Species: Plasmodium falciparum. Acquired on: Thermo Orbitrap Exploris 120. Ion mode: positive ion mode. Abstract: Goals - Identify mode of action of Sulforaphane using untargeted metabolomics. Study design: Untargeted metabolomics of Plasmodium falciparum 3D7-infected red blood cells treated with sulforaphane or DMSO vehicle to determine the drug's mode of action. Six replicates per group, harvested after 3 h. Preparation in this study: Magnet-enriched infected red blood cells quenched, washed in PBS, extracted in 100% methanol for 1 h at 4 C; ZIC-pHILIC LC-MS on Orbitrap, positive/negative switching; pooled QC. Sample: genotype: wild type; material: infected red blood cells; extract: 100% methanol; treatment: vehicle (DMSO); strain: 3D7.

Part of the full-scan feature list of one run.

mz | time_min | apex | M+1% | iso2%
213.095 | 7.49 | 4.7e5 | - | -
241.113 | 7.49 | 3.0e5 | - | -
125.071 | 7.49 | 2.2e5 | - | -
88.076 | 7.51 | 8.8e5 | - | -
679.542 | 7.51 | 3.7e5 | - | -
270.148 | 7.51 | 2.8e5 | - | -
343.307 | 7.51 | 2.8e5 | - | -
168.069 | 7.52 | 7.7e5 | - | -
230.158 | 7.54 | 8.0e5 | - | -
698.526 | 7.54 | 6.9e5 | - | -
999.687 | 7.54 | 6.6e5 | - | -
327.170 | 7.54 | 6.5e5 | - | -
81.045 | 7.55 | 1.8e6 | - | -
239.096 | 7.55 | 8.5e5 | - | -
571.345 | 7.55 | 3.9e5 | - | -
215.175 | 7.55 | 3.4e5 | - | -
526.874 | 7.55 | 3.0e5 | - | -
114.066 | 7.57 | 1.3e6 | - | -
628.437 | 7.57 | 2.9e5 | - | -
348.773 | 7.58 | 9.3e5 | - | -
286.176 | 7.58 | 8.9e5 | 39 | -
212.088 | 7.58 | 6.1e5 | - | -
340.245 | 7.58 | 5.2e5 | - | -
227.168 | 7.58 | 3.6e5 | - | -
198.149 | 7.58 | 2.9e5 | - | -
409.212 | 7.60 | 1.2e6 | - | -
95.060 | 7.60 | 1.2e6 | - | -
352.165 | 7.60 | 9.8e5 | - | -
515.161 | 7.60 | 6.0e5 | - | -
246.145 | 7.60 | 5.3e5 | - | -
638.318 | 7.60 | 3.0e5 | - | -
1027.719 | 7.60 | 2.6e5 | - | -
455.217 | 7.60 | 2.4e5 | - | -
725.573 | 7.61 | 5.3e5 | - | -
213.094 | 7.61 | 5.0e5 | - | -
484.244 | 7.61 | 4.9e5 | - | -
239.085 | 7.61 | 3.9e5 | - | -
360.180 | 7.61 | 2.4e5 | - | -
752.559 | 7.61 | 2.3e5 | - | -
261.088 | 7.63 | 2.0e6 | 13 | -
277.062 | 7.63 | 8.5e5 | - | -
400.219 | 7.63 | 6.1e5 | - | -
229.182 | 7.63 | 5.2e5 | - | -
432.183 | 7.63 | 3.8e5 | - | -
453.317 | 7.63 | 3.4e5 | - | -
116.071 | 7.63 | 2.6e5 | - | -
578.274 | 7.63 | 2.6e5 | - | -
443.217 | 7.63 | 2.5e5 | - | -
276.728 | 7.64 | 3.4e5 | - | -
463.197 | 7.64 | 2.9e5 | - | -
998.685 | 7.66 | 9.0e5 | - | -
680.013 | 7.66 | 2.8e5 | - | -
542.428 | 7.66 | 2.8e5 | - | -
240.632 | 7.67 | 9.5e5 | - | -
350.186 | 7.67 | 5.8e5 | - | -
219.097 | 7.67 | 5.0e5 | - | -
1026.715 | 7.67 | 4.2e5 | - | -
948.374 | 7.67 | 3.5e5 | - | -
686.301 | 7.67 | 2.7e5 | - | -
1000.696 | 7.67 | 2.6e5 | - | -
294.155 | 7.67 | 2.4e5 | - | -
611.332 | 7.67 | 2.4e5 | - | -
927.395 | 7.67 | 2.3e5 | - | -
253.085 | 7.69 | 3.1e5 | - | -
454.367 | 7.69 | 2.5e5 | - | -
710.554 | 7.69 | 2.4e5 | - | -
805.351 | 7.70 | 6.1e5 | - | -
628.286 | 7.70 | 5.4e5 | - | -
671.795 | 7.70 | 3.8e5 | - | -
239.081 | 7.70 | 2.5e5 | - | -
1024.700 | 7.70 | 2.3e5 | - | -
480.256 | 7.72 | 4.6e5 | - | -
625.237 | 7.72 | 2.8e5 | - | -
381.177 | 7.73 | 3.8e5 | - | -
72.811 | 7.73 | 3.5e5 | - | -
279.093 | 7.73 | 2.5e5 | - | -
192.123 | 7.73 | 2.4e5 | - | -
498.402 | 7.75 | 1.7e6 | - | -
399.187 | 7.75 | 8.5e5 | - | -
685.300 | 7.75 | 7.4e5 | - | -
893.395 | 7.75 | 6.8e5 | - | -
214.099 | 7.75 | 5.7e5 | - | -
923.900 | 7.75 | 5.5e5 | - | -
212.102 | 7.75 | 5.1e5 | - | -
237.196 | 7.75 | 4.9e5 | - | -
412.797 | 7.75 | 4.1e5 | - | -
790.844 | 7.75 | 3.9e5 | 54 | -
376.221 | 7.75 | 3.5e5 | - | -
227.183 | 7.75 | 3.2e5 | - | -
241.133 | 7.75 | 3.1e5 | - | -
312.265 | 7.75 | 3.1e5 | - | -
187.126 | 7.75 | 2.6e5 | - | -
850.431 | 7.75 | 2.4e5 | - | -
724.570 | 7.76 | 1.1e6 | - | -
804.349 | 7.76 | 1.1e6 | 65 | -
432.307 | 7.76 | 5.5e5 | - | -
200.097 | 7.76 | 3.1e5 | - | -
226.180 | 7.76 | 3.1e5 | - | -
1042.448 | 7.76 | 2.7e5 | - | -
133.133 | 7.78 | 6.0e5 | - | -
